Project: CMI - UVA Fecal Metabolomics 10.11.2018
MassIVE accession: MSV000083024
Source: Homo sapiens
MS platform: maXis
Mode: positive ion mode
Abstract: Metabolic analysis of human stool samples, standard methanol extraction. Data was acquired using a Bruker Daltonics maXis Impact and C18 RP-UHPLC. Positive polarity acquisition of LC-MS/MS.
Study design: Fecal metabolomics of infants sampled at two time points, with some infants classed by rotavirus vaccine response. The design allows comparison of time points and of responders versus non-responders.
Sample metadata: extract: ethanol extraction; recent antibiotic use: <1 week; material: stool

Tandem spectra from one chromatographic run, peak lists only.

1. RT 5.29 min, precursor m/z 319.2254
big peaks: 319.2263. mid-size peaks: 140.0168, 169.0327, 173.1269, 181.1244, 242.1833, 287.1328, 301.2103, 303.2216, 317.1721, 317.2116. small peaks: 95.0832, 109.1029, 125.0949, 143.1078, 147.1225, 149.0578, 269.0724.

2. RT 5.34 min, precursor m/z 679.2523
big peaks: 337.1059, 365.1371. mid-size peaks: 338.1071, 366.1384. small peaks: 334.2038, 337.0501, 337.2334, 339.1104, 677.3308.

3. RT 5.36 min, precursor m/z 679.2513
big peaks: 337.1065, 365.1368. mid-size peaks: 338.1100. small peaks: 125.0995, 333.2083, 334.1972, 336.2249, 365.0940, 366.1400, 676.3772.

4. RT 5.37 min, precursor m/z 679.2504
big peaks: 337.1080, 338.1113, 365.1368. mid-size peaks: 366.1401. small peaks: 104.0503, 133.0841, 138.0551, 159.0313, 185.0524, 320.1945, 323.2312, 365.0629, 367.1820, 407.2399, 431.2781, 445.2939, 676.3873, 677.3398.

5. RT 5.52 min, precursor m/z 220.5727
big peaks: 105.0333. mid-size peaks: 160.9902, 179.0016, 197.0103, 215.0208. small peaks: 77.0367, 78.0427, 95.0484, 96.0888, 97.0987, 106.0364, 110.9529, 148.9632, 163.0736, 167.0228, 178.9774, 209.0653, 218.0669.

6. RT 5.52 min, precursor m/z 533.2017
big peaks: 163.0752, 362.1288. mid-size peaks: 105.0332, 301.1088, 503.1423. small peaks: 160.9909, 178.9995, 197.0125, 215.0220, 302.1136, 363.1304, 364.1248, 399.1200, 504.1472, 521.1450.

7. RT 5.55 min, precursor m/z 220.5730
big peaks: 105.0333. mid-size peaks: 160.9899, 163.0777, 179.0082, 215.0267. small peaks: 77.0355, 95.0481, 95.0835, 106.0370, 108.0914, 121.0276, 131.0868, 132.9768, 145.1065, 170.9683, 179.1244, 191.0142, 197.0156.

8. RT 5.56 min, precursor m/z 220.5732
big peaks: 105.0342. mid-size peaks: 132.9743, 160.9888, 163.0781, 168.0731, 179.0004, 215.0256. small peaks: 110.9508, 148.0483, 161.9944, 163.1532, 165.0171, 165.9955, 176.0135, 180.9973, 197.0117, 209.0002, 216.0299.

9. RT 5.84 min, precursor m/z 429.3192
big peaks: 429.3202. small peaks: 85.0531, 89.0580, 107.0798, 112.9874, 132.1031, 133.0854, 184.0829, 193.1267, 249.1674, 267.1677, 285.1657, 368.1689, 371.2101, 385.3118, 406.2317, 411.3087, 427.2682.

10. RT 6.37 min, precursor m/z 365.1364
big peaks: 365.1392. mid-size peaks: 151.1005. small peaks: 83.0497, 89.0613, 107.0775, 119.0193, 131.0007, 136.9827, 175.1179, 187.9117, 218.1216, 237.0775, 246.1143, 268.0854, 291.1888, 301.2705, 324.2017, 334.2210.

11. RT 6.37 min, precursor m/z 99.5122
big peaks: 88.0049. mid-size peaks: 87.0054, 97.0081, 98.0088.

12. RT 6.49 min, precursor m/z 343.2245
big peaks: 86.0959, 132.1019, 163.0762, 343.2257. mid-size peaks: 105.0329, 164.0817. small peaks: 84.0881, 85.1021, 87.0963, 95.0874, 99.0433, 128.0577, 133.1082, 140.9967, 161.1304, 164.0522, 223.1770, 297.3046.

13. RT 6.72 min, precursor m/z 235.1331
big peaks: 166.9851, 187.0009, 187.9993, 189.9994, 191.9966. mid-size peaks: 95.0849, 109.1009, 118.9643, 149.0163, 157.9696, 158.9845, 159.9700, 167.9865, 168.9875, 191.0037, 193.0016, 208.0149, 219.2136.

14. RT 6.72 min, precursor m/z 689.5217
big peaks: 239.2378, 313.2751, 355.2747, 359.2457, 359.7482, 360.2423. mid-size peaks: 240.1304, 314.2807, 353.2647, 354.2719, 357.7454, 358.2479, 360.7454, 387.2036, 405.2180, 479.2519. small peaks: 95.0861, 148.9715.

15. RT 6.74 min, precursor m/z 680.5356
big peaks: 353.2672. mid-size peaks: 350.2591, 354.2705. small peaks: 350.7596.

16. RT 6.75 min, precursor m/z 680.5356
big peaks: 353.2672. mid-size peaks: 350.2594, 354.2708. small peaks: 331.2153, 350.7612.

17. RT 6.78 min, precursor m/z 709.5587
big peaks: 353.2671, 379.2821. mid-size peaks: 354.2693, 380.2914. small peaks: 132.9634, 239.2343, 350.2584, 355.2795, 363.2709, 365.1375, 377.2653, 377.2937, 378.3062, 385.2343, 706.4465, 706.4806, 707.4679.

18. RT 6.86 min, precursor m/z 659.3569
big peaks: 337.1065. mid-size peaks: 338.1127, 345.2409. small peaks: 91.0562, 114.0556, 128.1069, 141.0906, 149.0682, 154.9938, 233.1599, 334.2153, 337.2096, 346.2550, 359.2350, 517.2381, 579.8088, 598.9937, 657.4524.

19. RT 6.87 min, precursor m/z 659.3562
big peaks: 337.1054, 345.2413. mid-size peaks: 337.1760, 338.1005, 339.2247, 346.2478, 657.4692. small peaks: 89.0562, 157.1050, 227.1291, 321.2281, 323.1526, 339.2926, 376.7767, 459.7860, 470.2263, 475.2729, 657.3529.

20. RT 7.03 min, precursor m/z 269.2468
big peaks: 107.0868, 112.1183, 119.9729, 125.0970, 131.0016, 142.9730, 145.9794, 153.9333, 163.1477, 172.9928, 191.1866, 191.9634, 197.0779, 216.1205, 221.0297, 233.2274, 253.2033. mid-size peaks: 251.1956.

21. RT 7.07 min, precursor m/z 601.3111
big peaks: 601.3117. mid-size peaks: 259.0367. small peaks: 179.0666, 180.0731, 287.0926, 291.1601, 315.0946, 371.1245, 383.8689, 499.2378, 527.2366, 528.2416, 529.2395, 545.2498, 558.8943, 597.4572, 598.3813, 599.4103.

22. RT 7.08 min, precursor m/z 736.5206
big peaks: 154.0869, 556.4628, 557.4712, 574.4705. mid-size peaks: 137.0606, 155.0735, 172.0963, 575.4778, 576.4716. small peaks: 81.0712, 95.9490, 142.0869, 173.0983, 205.0013, 407.3176, 538.4453, 539.4728, 733.5017.

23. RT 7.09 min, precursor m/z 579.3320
big peaks: 134.9833, 145.0053, 180.9903, 188.9910, 216.9911, 235.0013, 262.9991, 319.0573, 449.1900. mid-size peaks: 114.9933, 162.9774, 207.0045, 244.9893, 293.1208, 375.1252, 393.1325, 450.1989, 505.2578.

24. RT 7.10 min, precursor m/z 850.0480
big peaks: 807.9984. mid-size peaks: 245.9402, 246.9188, 809.0027, 850.0557. small peaks: 153.9895, 227.9243, 228.9166, 247.9313, 391.9415, 431.9469, 563.9800, 655.9648, 675.9708, 676.9873, 693.9887, 695.9947, 810.0161.

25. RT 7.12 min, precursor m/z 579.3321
big peaks: 145.0056, 152.9924, 180.9898, 188.9911, 199.0020, 216.9875, 235.0008, 262.9964, 319.0567, 375.1191, 393.1404, 449.1970. mid-size peaks: 170.9852, 172.9992, 237.0524, 244.9757, 506.2443, 577.4083.

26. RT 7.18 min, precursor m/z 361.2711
big peaks: 361.2740. mid-size peaks: 79.0210, 119.0902, 140.9870, 267.2584, 290.8956, 313.2962, 359.2537. small peaks: 96.0806, 128.0478, 132.9970, 163.0718, 164.9937, 172.1058, 177.9951, 223.0402, 237.0881, 265.1513.

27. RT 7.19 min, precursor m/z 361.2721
big peaks: 361.2749. mid-size peaks: 97.0658, 105.0344, 115.0771, 133.1025, 163.0730, 169.0547, 176.9825, 204.2363, 359.1662, 359.2592. small peaks: 97.1012, 122.0980, 133.0774, 140.1052, 148.9425, 209.0171, 309.2268.

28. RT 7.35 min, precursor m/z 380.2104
big peaks: 130.9996, 132.9953, 143.0010, 154.9975, 170.9940, 174.9891, 185.0111, 189.0051, 190.9986, 199.0030, 203.0226, 337.1636, 339.1850, 357.1965, 359.1941, 378.3085. mid-size peaks: 140.9857, 199.0257.

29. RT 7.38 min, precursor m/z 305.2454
big peaks: 91.0545, 305.2422. mid-size peaks: 89.0262, 93.0686, 94.0650, 111.0786, 113.0626, 116.9724, 145.0875, 230.8730, 245.1241. small peaks: 127.0059, 148.0384, 178.1203, 303.7210.

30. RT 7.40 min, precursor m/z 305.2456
big peaks: 109.0651, 305.2472. mid-size peaks: 83.0840, 89.0229, 95.0835, 100.0373, 105.0700, 147.1247, 155.1026, 195.1018, 241.1939, 271.1167, 278.0710. small peaks: 123.0421.

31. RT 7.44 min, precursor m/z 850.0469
big peaks: 808.0008. mid-size peaks: 245.9354, 675.9835, 809.0024, 850.0375. small peaks: 154.9962, 227.9238, 246.9189, 288.0024, 299.9260, 360.9265, 391.9349, 523.9563, 543.9675, 563.9773, 693.9900, 809.9933, 847.5922.

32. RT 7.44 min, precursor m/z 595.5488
big peaks: 595.5504. mid-size peaks: 77.0041. small peaks: 75.0224, 81.0689, 97.0989, 99.0617, 101.0398, 117.0380, 121.1019, 137.0567, 153.0825, 177.0092, 223.1502, 241.1656, 285.0364, 577.5297, 592.5228, 593.4059.

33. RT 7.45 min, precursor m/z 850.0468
big peaks: 807.9985. mid-size peaks: 675.9926, 809.0042. small peaks: 175.9876, 185.9495, 227.9270, 243.9442, 245.9405, 247.9295, 248.9207, 266.9258, 297.9310, 452.9538, 543.9529, 583.9744, 655.9717, 807.9378, 810.0159.

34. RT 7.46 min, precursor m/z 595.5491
big peaks: 595.5468. small peaks: 75.0229, 95.0871, 97.1000, 101.0393, 121.1016, 168.9940, 199.1295, 209.0818, 211.0015, 265.2508, 337.1055, 339.3304, 364.2868, 577.5375, 593.3914, 593.4563, 593.5077.

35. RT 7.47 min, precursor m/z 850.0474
big peaks: 808.0029. mid-size peaks: 675.9749, 807.9413, 809.0140. small peaks: 167.9387, 175.9883, 227.9286, 228.9088, 236.9588, 243.9398, 245.9312, 246.9203, 299.9269, 451.9576, 543.9645, 635.9634, 655.9874, 850.0487.

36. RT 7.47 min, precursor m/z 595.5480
big peaks: 595.5532. mid-size peaks: 77.0038, 95.0173, 99.0623, 113.0783, 131.0905, 239.0882, 411.3787, 577.5535, 593.4051. small peaks: 117.0404, 123.0415, 123.1170, 147.1116, 463.2598, 485.1548, 592.3260, 592.3845.

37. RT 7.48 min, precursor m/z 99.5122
big peaks: 88.0038, 97.0095, 98.0075. mid-size peaks: 79.0003, 89.0019. small peaks: 79.9964, 87.0070, 91.0050, 92.0045.

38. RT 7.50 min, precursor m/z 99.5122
big peaks: 78.9999, 88.0035, 97.0093, 98.0057. mid-size peaks: 89.0052. small peaks: 76.9348, 79.9957.

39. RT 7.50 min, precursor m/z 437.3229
big peaks: 437.3256. mid-size peaks: 363.2918. small peaks: 95.0475, 120.0928, 149.1294, 171.0377, 180.0985, 203.1041, 229.9993, 231.2196, 260.8983, 299.2350, 331.1808, 333.2421, 364.2920, 389.2378, 400.2381, 435.2344.

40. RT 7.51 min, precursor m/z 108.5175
big peaks: 88.0056, 89.0039, 106.0141. mid-size peaks: 87.0035, 98.0131.

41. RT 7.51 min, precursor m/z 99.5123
big peaks: 88.0038, 97.0090. mid-size peaks: 83.9961, 89.0005, 98.0042. small peaks: 78.9977, 87.9657, 93.0012, 97.0494.

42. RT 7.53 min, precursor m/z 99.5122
big peaks: 88.0037, 97.0097. mid-size peaks: 78.9987, 98.0042. small peaks: 75.9457, 80.0019, 89.0013, 97.1042.

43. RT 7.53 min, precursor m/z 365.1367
big peaks: 365.1383. small peaks: 132.9939, 153.9917, 157.0151, 159.9813, 185.0103, 186.1185, 223.0964, 225.0473, 239.0601, 241.0531, 243.1020, 267.0872, 283.2450, 297.1369, 340.1903, 363.1776, 363.2521.

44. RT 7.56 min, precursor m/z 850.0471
big peaks: 808.0021. mid-size peaks: 245.9324, 809.0067, 850.0454. small peaks: 155.9846, 207.9229, 212.9197, 225.9294, 227.9229, 228.9058, 248.9175, 299.9257, 337.2728, 351.2452, 451.9521, 563.9654, 675.9819, 807.8987.

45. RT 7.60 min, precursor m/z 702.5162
big peaks: 138.0918, 540.4604, 541.4700. mid-size peaks: 156.1046, 522.4475, 542.4421, 702.5161. small peaks: 114.0584, 123.0420, 182.0929, 208.9191, 331.2435, 355.0709, 365.1386, 457.0180, 535.3132, 543.4554, 699.4692.

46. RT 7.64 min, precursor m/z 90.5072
big peaks: 79.0177, 88.0020, 89.0009. mid-size peaks: 78.9968, 87.0010.

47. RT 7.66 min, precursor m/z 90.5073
big peaks: 88.0042. mid-size peaks: 84.9490.

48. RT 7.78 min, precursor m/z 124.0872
big peaks: 124.0895. mid-size peaks: 115.9626. small peaks: 83.0628, 115.9449, 116.9754.

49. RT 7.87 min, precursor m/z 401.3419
big peaks: 401.3438. mid-size peaks: 399.3063. small peaks: 81.0696, 83.0850, 105.0329, 109.1036, 119.0813, 128.0620, 133.1026, 149.0817, 163.0724, 190.8988, 193.1241, 215.1611, 220.2268, 227.1926, 353.8342, 383.3292.

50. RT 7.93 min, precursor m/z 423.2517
big peaks: 95.0860, 116.9836, 145.0184, 155.0088, 174.9886, 184.9895, 341.1996, 359.2106, 377.2205, 395.2303, 421.3249. mid-size peaks: 146.9997, 167.0415, 170.9948, 185.0117, 189.0073, 195.0666, 379.2073.

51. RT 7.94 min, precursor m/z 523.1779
big peaks: 423.1319, 521.3059, 521.3631. mid-size peaks: 153.9895, 179.1835, 190.9046, 210.8714, 293.2186, 311.0047, 312.9782, 361.1775, 419.0776, 423.1038, 437.0891, 441.1232, 497.1408, 503.4065, 521.2267.

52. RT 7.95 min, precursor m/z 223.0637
big peaks: 191.0011, 200.9703, 207.0334, 209.0147, 223.0625. mid-size peaks: 81.0375, 83.1091, 91.0580, 149.0233, 149.0969, 156.9736, 164.9830, 165.0615, 169.0282, 178.9658, 208.0318, 221.1549. small peaks: 143.1039.

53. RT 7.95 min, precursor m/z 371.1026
big peaks: 77.0044, 91.0578, 95.0159, 267.0014, 268.9765, 285.0125, 331.3097, 355.0655. mid-size peaks: 92.0617, 149.0542, 203.0019, 209.0740, 209.1341, 214.1924, 240.9428, 245.0550, 299.0547, 303.0155.

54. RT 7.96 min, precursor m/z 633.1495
big peaks: 633.1531. mid-size peaks: 357.0731. small peaks: 109.0626, 135.0465, 223.0699, 223.0887, 224.0604, 225.0438, 264.2713, 266.9966, 281.0493, 282.0541, 287.0108, 299.0598, 301.0618, 356.0664, 358.0733, 631.4794.

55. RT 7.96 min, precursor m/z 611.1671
big peaks: 223.0641, 225.0439, 266.9992, 285.0117, 299.0639, 355.0717, 356.0709, 371.1033, 609.3587. mid-size peaks: 149.0459, 167.0552, 268.9776, 283.0355, 286.0112, 357.0747, 359.0304, 372.1044, 429.0867.

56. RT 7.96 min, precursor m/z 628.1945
big peaks: 223.0659, 225.0426, 248.9897, 297.0837, 299.0601, 355.0710, 371.0998, 372.1054. mid-size peaks: 207.0334, 267.0063, 268.9824, 281.0476, 282.0636, 283.0301, 285.0102, 301.0582, 357.0686, 624.6035.

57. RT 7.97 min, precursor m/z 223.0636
big peaks: 137.9615, 164.9850, 166.0918, 190.9747, 190.9994, 200.9708, 207.0232, 208.0410, 209.0097, 223.0640. mid-size peaks: 103.9488, 140.9886, 142.9918, 155.9794, 163.1010, 194.1270, 211.0050, 214.9849.

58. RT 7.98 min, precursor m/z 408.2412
big peaks: 142.9987, 203.0262, 367.2147, 385.2322. mid-size peaks: 131.0032, 140.9848, 157.0139, 174.9909, 176.9865, 181.0287, 184.9849, 185.0093, 187.0061, 195.0659, 213.0442, 365.2035, 369.2195, 386.2309.

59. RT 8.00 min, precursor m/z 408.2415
big peaks: 142.9986, 170.9973, 174.9930, 185.0113, 189.0061, 191.0022, 199.0253, 213.0413, 365.1978, 367.2121, 368.2148, 369.2067. mid-size peaks: 131.0001, 140.9822, 152.9946, 167.0082, 181.0506, 385.2281.

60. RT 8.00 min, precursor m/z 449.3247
big peaks: 449.3193. mid-size peaks: 81.0701, 97.0993, 125.0585, 155.0890, 161.0935, 183.0411, 185.0815, 187.0373, 203.0179, 226.1620, 289.2672, 297.9513, 299.2423, 375.3472, 386.3602, 433.2830, 447.3916.

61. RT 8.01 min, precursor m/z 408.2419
big peaks: 140.9827, 142.9992, 185.0122, 189.0060, 367.2092. mid-size peaks: 109.1009, 131.0007, 170.9984, 174.9863, 191.0054, 199.0007, 205.0135, 213.0425, 269.1085, 331.1571, 369.2123, 383.2305, 385.2229.

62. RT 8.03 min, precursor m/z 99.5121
big peaks: 88.0041, 97.0092. small peaks: 75.8786, 78.9983, 90.0016, 93.0008, 93.9328, 98.0087.

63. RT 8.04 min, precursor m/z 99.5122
big peaks: 88.0037, 97.0101, 98.0084. small peaks: 77.9346, 78.9968, 79.9946, 81.0571, 97.0652.

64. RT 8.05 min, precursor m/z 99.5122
big peaks: 88.0042, 97.0097, 98.0074. mid-size peaks: 89.0021. small peaks: 78.9977, 79.9970, 83.9970, 88.0455, 93.0014, 93.9983.

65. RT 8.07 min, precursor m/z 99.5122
big peaks: 88.0040, 97.0094, 98.0063. mid-size peaks: 78.9992. small peaks: 79.9979, 83.9964, 89.0084, 92.9982.

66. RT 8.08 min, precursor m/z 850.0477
big peaks: 808.0005. mid-size peaks: 675.9835, 809.0099. small peaks: 165.9397, 183.9561, 227.9272, 228.9098, 232.9213, 243.9408, 245.9384, 276.9758, 299.9300, 471.9677, 543.9564, 552.5343, 563.9721, 583.9832, 655.9919.

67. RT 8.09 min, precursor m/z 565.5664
big peaks: 282.2781, 283.2830, 310.3120, 327.3360, 565.5707. mid-size peaks: 281.2900, 282.2408, 299.3066, 300.3033, 309.3284, 311.3296, 328.3331. small peaks: 138.0932, 161.1410, 172.9572, 265.2670, 284.2881, 397.3876.

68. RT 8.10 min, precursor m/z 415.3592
big peaks: 415.3626. mid-size peaks: 81.0718, 95.0850, 97.1017, 133.1026, 397.3421. small peaks: 121.0995, 125.0969, 133.9303, 137.0614, 138.0657, 147.1112, 149.0616, 160.1140, 177.1633, 209.1310, 317.2873, 327.1357.

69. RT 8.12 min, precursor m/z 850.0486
big peaks: 808.0024. mid-size peaks: 675.9819, 809.0054. small peaks: 155.9856, 175.9906, 225.9318, 227.9237, 236.9614, 245.9389, 246.9182, 248.9129, 297.0279, 299.9263, 431.9429, 543.9627, 552.5441, 809.9728, 831.6343.

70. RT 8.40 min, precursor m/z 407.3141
big peaks: 407.3162. mid-size peaks: 333.2753. small peaks: 81.0727, 85.0290, 91.0574, 123.1140, 139.1128, 154.1220, 175.1559, 189.0245, 217.0309, 271.2440, 304.1066, 322.3347, 334.2703, 387.2325, 405.1805, 405.2240.

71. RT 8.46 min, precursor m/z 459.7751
big peaks: 97.0274, 236.9877, 264.2675. mid-size peaks: 91.0372, 92.9510, 142.9928, 150.9781, 161.9650, 175.0177, 176.9784, 178.9812, 187.9683, 189.1519, 216.0473, 217.0243, 265.2665, 339.2076, 457.3182.

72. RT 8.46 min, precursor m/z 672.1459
big peaks: 81.0309, 87.0446, 108.0854, 115.0745, 117.0912, 137.1082, 166.1280, 175.1360, 184.0742, 224.1704, 233.1741, 291.2166, 621.4162. mid-size peaks: 101.0973, 157.1216, 186.1263, 215.1528, 505.3371.

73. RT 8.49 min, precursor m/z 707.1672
big peaks: 707.1719. mid-size peaks: 225.0443, 365.1313, 371.1052, 431.0930. small peaks: 75.0458, 91.0567, 184.0733, 184.1276, 223.0633, 238.9699, 283.0305, 356.0705, 357.0690, 358.0747, 361.0207, 705.4800, 705.5630.

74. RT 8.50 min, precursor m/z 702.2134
big peaks: 149.0451, 207.0325, 223.0639, 225.0433, 226.0409, 266.9987, 285.0082, 299.0656, 300.0669, 301.0580, 355.0702, 356.0728, 359.0279, 371.1049, 372.1040, 429.0889, 445.1204, 698.4208.
